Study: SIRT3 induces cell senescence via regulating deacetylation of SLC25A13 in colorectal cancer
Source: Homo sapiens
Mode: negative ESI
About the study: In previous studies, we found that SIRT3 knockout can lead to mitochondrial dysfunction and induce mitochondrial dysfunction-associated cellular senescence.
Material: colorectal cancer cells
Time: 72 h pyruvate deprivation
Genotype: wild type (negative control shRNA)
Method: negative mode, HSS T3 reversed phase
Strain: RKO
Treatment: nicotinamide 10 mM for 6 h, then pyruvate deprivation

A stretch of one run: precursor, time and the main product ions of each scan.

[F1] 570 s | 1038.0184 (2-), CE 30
	[1038.0208,999]
	[371.2283,577]
	[1029.5139,389]
	[1029.0151,303]
	[1030.0129,270]
	[771.8820,205]
	[772.3817,193]
	[719.3444,156]
	[225.1594,144]
	[714.3712,133]
	[439.2297,125]
	[718.3539,115]
	[372.2320,106]
	[1030.5114,88]
	[649.3671,87]
	[772.8819,84]
	[790.3754,80]
	[714.8706,77]
	[1429.7532,76]
	[980.5042,76]
	[276.1341,69]
	[981.0054,68]

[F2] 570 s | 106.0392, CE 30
	[106.0392,999]
	[65.0127,266]
	[64.0175,109]
	[65.9968,50]
	[64.0048,23]

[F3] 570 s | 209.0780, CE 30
	[209.0780,999]
	[181.0826,77]
	[141.0901,61]
	[103.9183,29]
	[183.0984,26]
	[61.9865,24]
	[124.0382,19]
	[104.9187,12]
	[163.9112,12]
	[87.9236,11]
	[121.0274,10]
	[89.9236,9]
	[127.8685,9]
	[164.1064,8]
	[119.9222,7]
	[180.9378,7]
	[159.8578,6]
	[129.8648,6]
	[183.0659,6]
	[161.8565,5]
	[124.9447,5]

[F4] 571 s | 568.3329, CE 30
	[568.3330,999]
	[228.1340,760]
	[114.0542,398]
	[210.1233,387]
	[538.3234,173]
	[258.1445,158]
	[152.9939,151]
	[453.2688,82]
	[395.3017,64]
	[186.1230,62]
	[229.1368,58]
	[253.2162,54]
	[494.3368,50]
	[140.0699,50]
	[240.1335,47]
	[129.1014,46]
	[211.1259,43]
	[539.3289,40]
	[78.9574,25]

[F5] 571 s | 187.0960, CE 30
	[125.0953,999]
	[187.0959,726]
	[126.0987,61]
	[97.0641,47]
	[169.0849,32]

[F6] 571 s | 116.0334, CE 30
	[99.9240,999]
	[73.0277,923]
	[116.0334,140]
	[99.0070,98]
	[74.0229,94]
	[89.0125,59]
	[90.0078,52]
	[59.0120,51]
	[72.0436,48]
	[98.0227,44]
	[88.0383,31]

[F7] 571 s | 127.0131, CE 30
	[127.0129,999]
	[82.0280,481]
	[85.0390,381]
	[86.0228,112]
	[84.0435,100]

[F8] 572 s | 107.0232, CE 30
	[65.0127,999]
	[65.9967,277]
	[107.0235,204]
	[64.0049,93]
	[90.0077,44]

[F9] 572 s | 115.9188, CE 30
	[115.9188,999]
	[99.9239,755]
	[73.0277,744]
	[74.0230,78]
	[99.0069,67]
	[89.0125,60]
	[59.0119,44]
	[98.0228,35]

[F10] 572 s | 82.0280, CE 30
	[82.0280,999]
	[65.9967,87]
	[55.9997,37]
	[66.9573,37]
	[67.9997,28]

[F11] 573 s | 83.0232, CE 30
	[83.0232,999]
	[67.9997,7]

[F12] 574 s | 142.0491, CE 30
	[142.0491,999]
	[99.0432,93]
	[116.0230,58]
	[115.0282,55]
	[58.0280,53]
	[114.0540,50]
	[102.8868,43]
	[72.0624,40]
	[91.0178,39]
